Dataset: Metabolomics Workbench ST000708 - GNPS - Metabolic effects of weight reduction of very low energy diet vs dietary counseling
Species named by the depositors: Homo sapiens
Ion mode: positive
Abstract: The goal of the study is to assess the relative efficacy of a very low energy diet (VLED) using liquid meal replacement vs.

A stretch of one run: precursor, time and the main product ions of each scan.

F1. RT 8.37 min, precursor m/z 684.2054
684.202[100] 666.639[5] 651.152[1] 648.657[1] 648.631[4] 489.063[1] 475.016[1] 445.122[1]
429.087[28] 400.985[2] 355.069[10] 341.019[17] 295.105[1] 281.052[3] 266.998[3] 221.084[5]
207.031[2] 147.065[2]

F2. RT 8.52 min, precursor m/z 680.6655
680.668[100] 663.451[32] 607.389[10] 603.535[11] 575.497[14] 551.334[5] 547.470[11] 519.442[16]
495.259[5] 491.408[10] 463.379[25] 435.347[10] 409.333[10] 407.320[6] 383.316[39] 381.301[40]
369.352[6] 59.063[10]

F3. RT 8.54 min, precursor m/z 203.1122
143.053[69] 143.023[62] 108.077[11] 102.126[21] 101.008[41] 101.004[16] 82.999[100] 57.088[4]

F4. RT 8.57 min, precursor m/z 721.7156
661.524[27] 661.495[28] 630.644[11] 630.616[8] 622.607[37] 604.606[100] 586.602[13] 580.552[7]
580.529[7] 451.222[15] 377.233[8] 370.357[22] 369.367[7] 369.346[12] 321.211[18] 264.268[12]
236.241[20] 59.062[10]

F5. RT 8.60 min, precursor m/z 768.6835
768.686[100] 686.593[1] 686.561[1] 627.535[1] 514.361[1] 509.433[1] 361.272[2] 310.314[4]
282.284[1] 184.074[1] 88.113[16]

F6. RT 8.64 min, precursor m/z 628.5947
628.599[100] 611.574[2] 610.634[2] 593.553[47] 467.410[4] 439.386[2] 411.350[5] 383.316[3]
355.320[2] 341.304[9] 327.291[10] 313.274[3]

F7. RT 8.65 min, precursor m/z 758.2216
758.223[100] 755.807[1] 741.197[1] 503.109[18] 475.003[1] 429.090[12] 415.037[8] 400.984[1]
369.125[1] 355.071[8] 341.019[11] 326.964[3] 295.104[1] 281.052[23] 266.999[1] 221.084[5]
207.032[2] 147.065[3]

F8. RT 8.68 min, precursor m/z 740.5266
740.530[77] 722.513[16] 722.488[3] 658.612[100] 599.478[6] 467.366[4] 414.319[5] 371.358[2]
369.348[5] 361.275[43] 282.283[66] 161.128[3] 102.130[5]

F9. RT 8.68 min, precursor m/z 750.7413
750.748[88] 748.161[9] 732.638[17] 732.573[17] 715.560[13] 663.644[16] 651.654[83] 650.628[12]
633.658[12] 633.641[22] 521.464[11] 434.328[10] 433.308[10] 369.348[12] 310.338[8] 310.312[100]
309.279[11] 88.113[72]

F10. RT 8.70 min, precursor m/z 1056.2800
1056.278[100] 519.144[2] 503.108[2] 445.121[9] 429.088[7] 415.034[1] 371.102[14] 355.071[12]
341.017[4] 297.080[1] 281.051[3] 267.002[2] 223.062[1] 207.033[1]

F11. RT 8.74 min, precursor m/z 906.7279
903.824[4] 889.730[5] 889.696[5] 888.778[5] 871.742[100] 870.764[3] 853.730[18] 747.609[52]
633.505[5] 615.500[81] 607.477[4] 589.482[60] 578.513[4] 577.519[52] 492.380[3] 491.372[27]
277.216[10] 184.073[26]

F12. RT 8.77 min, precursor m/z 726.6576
726.649[100] 724.367[1] 709.639[1] 709.605[3] 709.510[1] 691.652[2] 691.587[2] 685.438[1]
523.466[3] 495.443[1] 453.349[2] 371.358[1] 370.361[2] 369.350[3] 358.213[2] 357.199[2]
310.316[2] 88.112[19]

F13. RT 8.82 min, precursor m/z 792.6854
792.684[100] 775.649[3] 774.608[1] 732.578[1] 651.536[1] 493.382[1] 387.287[1] 310.311[1]
308.292[1] 184.079[1] 88.113[14]

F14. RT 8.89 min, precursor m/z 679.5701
679.564[47] 661.674[2] 661.652[3] 661.542[6] 644.534[2] 511.250[7] 370.350[3] 369.389[3]
369.352[100] 340.290[4] 311.218[13] 293.211[23] 229.186[4] 189.163[3] 184.064[2] 135.117[3]

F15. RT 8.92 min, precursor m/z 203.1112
161.965[6] 143.058[100] 143.021[54] 101.967[15] 101.954[5] 101.022[15] 101.010[53] 83.000[90]
60.046[15]

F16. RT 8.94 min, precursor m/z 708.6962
708.692[100] 691.586[3] 632.632[4] 609.640[2] 603.535[12] 575.502[32] 547.474[13] 521.456[5]
519.441[9] 491.409[12] 465.394[3] 463.379[14] 437.362[7] 435.347[27] 411.347[45] 409.331[24]
263.236[2] 59.063[11]

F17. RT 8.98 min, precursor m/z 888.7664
888.757[56] 871.740[3] 853.730[100] 835.726[5] 632.501[3] 606.488[3] 599.505[6] 597.486[11]
578.523[2] 575.505[14] 573.491[6] 571.475[4] 261.224[3]

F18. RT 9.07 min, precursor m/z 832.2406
832.239[100] 829.583[1] 815.215[2] 577.124[3] 503.107[6] 489.055[1] 429.088[7] 415.036[4]
400.985[2] 355.070[34] 341.017[5] 326.966[1] 295.102[1] 281.051[13] 266.999[3] 221.084[7]
207.031[2] 147.065[2]

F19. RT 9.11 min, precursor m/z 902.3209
902.318[100] 899.891[6] 885.755[8] 885.706[8] 867.712[29] 867.683[17] 771.605[17] 629.474[22]
629.448[3] 611.461[9] 605.478[8] 587.505[4] 587.464[4] 576.513[7] 575.502[28] 275.205[5]
184.069[4] 88.113[30]

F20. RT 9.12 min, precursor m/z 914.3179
914.320[5] 879.744[100] 861.745[3] 601.515[8] 599.500[9] 597.485[14]

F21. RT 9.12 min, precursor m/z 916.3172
916.311[10] 898.791[2] 881.746[100] 880.751[28] 863.750[4] 821.467[2] 603.523[2] 602.522[3]
601.518[9] 600.511[4] 599.498[6] 598.496[8] 597.491[3]

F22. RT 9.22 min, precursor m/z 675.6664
675.666[16] 658.638[3] 640.627[100] 360.351[52]

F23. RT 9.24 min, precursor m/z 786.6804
769.633[57] 768.712[6] 601.518[7] 599.502[100] 597.486[16] 575.504[23] 569.451[7] 545.464[6]
541.423[11] 515.411[10] 513.387[6] 493.427[17] 491.407[34] 489.396[79] 487.377[15] 465.393[23]
439.374[12] 184.073[46]

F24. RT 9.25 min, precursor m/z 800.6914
800.681[36] 783.619[5] 782.581[3] 742.624[2] 741.614[3] 740.631[100] 696.585[5] 680.613[7]
640.623[2] 460.352[3] 393.293[4] 392.290[3] 360.356[3] 184.074[5] 149.021[2] 88.113[4]

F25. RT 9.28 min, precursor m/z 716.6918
716.692[100] 681.494[1] 434.331[1] 59.063[18]

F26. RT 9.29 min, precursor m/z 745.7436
745.742[100] 687.564[2] 685.615[2] 519.437[3] 437.366[2] 88.113[74] 88.077[5]

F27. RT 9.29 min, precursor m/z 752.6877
752.692[100] 586.594[1] 369.344[1] 91.054[1] 88.113[28]

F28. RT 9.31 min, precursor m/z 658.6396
658.643[11] 640.629[100] 360.352[18]

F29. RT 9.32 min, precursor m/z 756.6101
756.607[100] 754.197[1] 696.587[31] 687.570[2] 636.552[1] 397.293[2] 381.265[1] 337.278[1]
337.241[17] 184.077[1]

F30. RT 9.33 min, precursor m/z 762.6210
760.214[2] 745.633[18] 727.622[3] 680.619[46] 601.518[52] 575.501[8] 573.488[43] 547.473[12]
545.455[38] 519.440[24] 517.427[12] 493.427[2] 491.410[43] 489.392[4] 467.411[6] 465.395[100]
463.378[47] 263.237[3]

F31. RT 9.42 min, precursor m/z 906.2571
906.259[100] 903.368[1] 889.233[2] 651.146[1] 577.127[1] 503.108[2] 489.056[1] 429.089[23]
415.037[2] 400.985[1] 355.070[16] 341.017[7] 295.103[2] 281.051[6] 266.999[1] 221.084[5]
207.032[2] 147.065[1]

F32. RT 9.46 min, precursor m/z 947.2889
947.284[100] 887.523[1] 59.063[4]

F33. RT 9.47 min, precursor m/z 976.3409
976.346[100] 894.741[4] 88.114[43]

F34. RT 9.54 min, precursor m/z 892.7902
892.788[100] 875.756[3] 875.724[3] 857.759[34] 827.659[3] 619.522[8] 618.509[5] 603.534[24]
601.521[11] 597.480[3] 593.508[10] 592.502[7] 579.527[8] 578.527[4] 577.520[11] 576.504[3]
575.506[22] 573.485[9]

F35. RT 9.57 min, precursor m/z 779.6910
777.168[4] 762.645[7] 762.628[6] 744.624[100] 732.586[3] 726.632[4] 726.612[6] 577.519[5]
573.481[4] 551.509[4] 523.364[3] 501.399[3] 474.335[25] 473.333[8] 462.292[5] 222.051[4]
221.048[12] 59.063[13]

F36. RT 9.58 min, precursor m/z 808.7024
791.661[4] 773.627[3] 757.578[5] 749.507[7] 748.475[3] 625.526[4] 622.499[3] 605.544[6]
577.519[100] 551.506[4] 549.497[22] 535.439[5] 523.473[15] 521.445[4] 509.420[7] 495.432[5]
184.075[8] 88.113[66]

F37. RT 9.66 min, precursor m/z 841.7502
824.684[79] 624.507[29] 600.508[23] 598.496[10] 596.478[21] 574.489[19] 570.460[16] 569.459[10]
548.476[20] 547.476[13] 546.463[25] 545.457[10] 544.445[36] 543.443[23] 522.460[33] 521.460[21]
520.444[100] 519.441[61]

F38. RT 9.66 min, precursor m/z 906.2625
906.252[100] 903.358[1] 889.240[1] 846.669[3] 846.642[1] 821.659[3] 651.155[1] 651.135[1]
429.086[19] 355.071[11] 353.944[1] 341.049[1] 341.020[5] 295.092[1] 281.049[3] 266.992[1]
221.085[3] 207.032[2]

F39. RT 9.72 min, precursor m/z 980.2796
980.279[100] 963.735[2] 963.255[2] 503.109[10] 429.090[13] 415.035[2] 400.987[1] 369.120[1]
355.070[8] 341.018[5] 326.965[1] 295.104[1] 281.051[9] 267.000[1] 221.085[4] 207.032[1]
147.066[1]

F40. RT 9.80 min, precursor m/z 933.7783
933.774[100] 930.799[2] 916.719[2] 875.693[2] 873.680[2] 848.685[43] 771.646[1] 59.064[3]

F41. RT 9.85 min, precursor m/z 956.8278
939.784[3] 939.749[3] 898.694[8] 874.698[100] 873.727[2] 871.704[4] 871.648[8] 849.561[2]
798.675[12] 798.636[3] 645.491[3] 635.500[3] 603.519[3] 88.111[4]

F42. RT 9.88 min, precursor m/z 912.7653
912.773[100] 909.834[1] 895.733[15] 877.729[3] 627.529[1] 625.521[4] 615.491[1] 613.480[3]
603.534[31] 601.520[43] 599.501[3] 597.493[1] 591.490[1] 577.521[6] 575.500[2] 573.494[1]
339.291[1] 88.113[4]

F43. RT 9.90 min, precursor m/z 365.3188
365.322[100] 323.214[1] 321.223[4] 252.205[2] 238.163[1] 225.162[4] 199.152[3] 183.111[5]
159.111[3] 157.102[10] 155.084[1] 121.097[2] 97.103[1] 81.071[2]

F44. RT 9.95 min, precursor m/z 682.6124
682.615[58] 665.589[11] 665.467[3] 647.563[2] 385.350[13] 369.352[100] 367.336[29] 297.243[7]
285.262[2] 279.233[3] 271.238[2] 241.197[3] 231.213[2] 217.198[3] 215.177[3] 203.181[2]
147.114[4] 135.114[2]

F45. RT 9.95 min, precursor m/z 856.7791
839.715[63] 821.691[6] 601.518[7] 599.503[92] 597.487[58] 585.486[11] 583.470[7] 575.502[14]
573.488[6] 571.472[9] 563.500[6] 561.488[83] 559.472[100] 557.459[9] 535.472[5] 337.273[12]
263.236[4] 261.219[6]

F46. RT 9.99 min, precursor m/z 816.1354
577.539[68] 577.504[34] 549.483[100] 543.435[33] 281.053[95] 205.150[20] 184.072[19]

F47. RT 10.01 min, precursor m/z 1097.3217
1097.324[100] 1037.679[1] 876.711[1] 875.696[10] 59.061[4]

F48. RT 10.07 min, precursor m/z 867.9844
850.717[4] 623.511[11] 612.897[27] 611.867[16] 580.532[37] 576.531[4] 565.811[3] 564.803[21]
563.801[10] 563.779[17] 551.501[56] 523.476[69] 495.480[3] 495.442[100] 116.140[5] 89.114[7]
88.113[42]

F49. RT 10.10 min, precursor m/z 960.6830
960.694[100] 943.805[4] 943.756[2] 925.802[2] 925.786[2] 902.729[38] 878.722[3] 875.713[68]
859.734[2] 595.466[3] 369.358[2]

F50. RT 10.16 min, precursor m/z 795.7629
793.190[2] 778.696[4] 606.551[13] 605.554[3] 578.523[61] 577.519[21] 552.506[19] 551.503[8]
550.493[50] 549.488[21] 524.476[38] 523.474[18] 522.461[100] 521.456[51] 496.444[76] 495.442[44]
494.428[13] 493.426[7]

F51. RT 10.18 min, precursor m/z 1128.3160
1128.317[100] 1111.296[3] 651.147[1] 577.122[1] 503.107[3] 489.057[1] 429.089[11] 415.032[1]
369.124[1] 355.069[11] 341.017[2] 295.104[1] 281.051[3] 267.000[1] 221.084[3] 207.033[1]

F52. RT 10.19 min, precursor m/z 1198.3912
88.114[100]

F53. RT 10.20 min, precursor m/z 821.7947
804.715[6] 604.538[19] 603.533[5] 578.523[22] 577.519[9] 576.508[82] 575.505[35] 552.507[9]
551.504[5] 550.492[32] 549.488[16] 548.476[100] 547.473[52] 524.476[89] 523.473[53] 522.460[37]
521.456[22] 520.443[9]

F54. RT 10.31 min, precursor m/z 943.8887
940.837[4] 100.113[9] 89.116[11] 88.113[100]

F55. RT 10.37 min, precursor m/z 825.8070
808.744[4] 608.562[4] 607.563[3] 580.528[52] 579.526[53] 578.524[25] 577.523[5] 554.511[16]
553.507[23] 552.500[85] 551.496[100] 550.491[51] 549.487[11] 526.482[47] 525.479[64] 524.476[42]
523.469[14] 522.458[4]

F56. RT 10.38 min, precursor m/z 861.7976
844.746[35] 843.834[47] 604.539[72] 603.533[28] 602.522[51] 601.513[20] 590.524[19] 588.504[80]
587.503[31] 576.502[56] 575.500[26] 574.489[25] 566.521[32] 565.518[16] 564.506[100] 563.504[49]
562.490[78] 561.488[42]

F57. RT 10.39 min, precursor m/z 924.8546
921.850[6] 907.775[86] 889.766[8] 651.535[83] 627.535[26] 625.519[100] 623.502[4] 603.534[89]
601.519[24] 577.519[71] 575.503[27] 339.291[16] 313.257[17] 295.243[5] 287.238[8] 269.227[5]
265.253[4] 203.180[5]

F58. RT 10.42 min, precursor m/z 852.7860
852.781[100] 835.766[2] 607.550[2] 606.551[2] 605.541[1] 581.527[3] 580.530[4] 579.516[18]
578.511[24] 577.512[15] 576.500[5] 555.515[6] 554.511[11] 553.505[13] 552.499[9] 551.496[6]
550.485[2] 549.480[1]

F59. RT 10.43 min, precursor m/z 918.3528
918.351[86] 614.898[24] 613.891[100] 612.886[22] 611.937[2]

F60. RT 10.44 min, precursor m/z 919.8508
919.852[46] 615.897[47] 614.895[100] 613.891[48] 612.889[3] 88.113[6]

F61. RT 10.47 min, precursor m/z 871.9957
857.752[52] 854.821[90] 854.768[15] 854.747[23] 601.516[78] 600.510[13] 599.519[19] 598.486[32]
597.488[26] 587.603[26] 576.505[19] 575.502[19] 574.631[6] 574.482[6] 573.520[13] 573.476[32]
572.568[100] 394.393[10]

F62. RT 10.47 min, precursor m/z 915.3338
915.332[100] 912.412[1] 614.895[2] 613.890[13] 612.885[33] 611.879[52] 610.873[49] 609.866[5]

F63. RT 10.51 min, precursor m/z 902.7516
899.928[5] 885.782[63] 867.773[10] 629.543[20] 628.538[15] 627.533[4] 607.556[10] 606.554[10]
605.542[78] 604.539[70] 603.528[100] 602.523[79] 601.515[56] 600.508[32] 599.504[9] 579.526[13]
578.524[13] 577.516[9]

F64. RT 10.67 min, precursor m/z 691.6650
674.593[3] 370.355[100] 369.352[81] 243.211[2] 161.132[3] 147.116[3] 135.116[2]

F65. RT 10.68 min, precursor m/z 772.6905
772.701[100] 754.833[3] 671.569[37] 370.353[7] 369.355[12] 344.218[2] 344.199[3] 343.192[13]
303.237[1] 271.254[1] 259.244[1] 184.073[8] 100.112[25] 83.090[2] 83.084[1]

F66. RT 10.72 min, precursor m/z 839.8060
594.547[4] 593.550[3] 580.539[22] 579.535[11] 566.521[100] 565.519[40] 552.506[39] 551.505[20]
538.491[28] 537.485[14]

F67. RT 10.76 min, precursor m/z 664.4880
664.485[23] 646.572[8] 629.538[45] 629.516[11] 608.411[11] 577.419[15] 563.417[8] 552.327[13]
377.255[4] 370.364[2] 369.349[100] 161.131[3] 133.079[6]

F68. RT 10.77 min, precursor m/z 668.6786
371.359[77] 370.356[100] 369.352[45] 244.214[2] 162.135[2] 161.132[3] 147.116[3] 135.116[2]

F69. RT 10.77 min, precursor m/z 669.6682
372.362[46] 371.359[100] 370.355[83] 369.352[24] 244.214[2] 162.136[2] 161.132[2] 147.115[2]

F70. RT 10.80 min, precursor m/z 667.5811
370.355[100] 369.352[75] 243.211[3] 175.148[2] 161.132[4] 147.116[4] 135.116[2]

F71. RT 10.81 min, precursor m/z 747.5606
747.560[100] 745.193[1] 379.287[1] 379.218[13] 369.354[27] 319.196[25] 318.201[1] 287.267[2]
273.257[1] 243.217[1] 233.227[1] 229.197[1] 217.197[1] 189.161[1] 175.146[1] 161.137[1]
149.128[2] 147.115[1]

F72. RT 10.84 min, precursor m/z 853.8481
608.567[4] 580.538[100] 579.534[51] 552.506[60] 551.503[35]

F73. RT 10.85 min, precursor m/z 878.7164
876.011[5] 861.791[6] 607.562[4] 605.549[100] 579.533[89] 577.518[94] 575.681[2] 551.504[5]
267.269[2] 265.253[4] 239.238[3]

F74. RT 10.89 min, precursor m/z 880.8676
863.800[4] 609.570[4] 607.559[100] 606.553[56] 605.548[15] 581.540[72] 580.538[65] 579.528[86]
578.522[59] 577.520[15] 551.504[21]
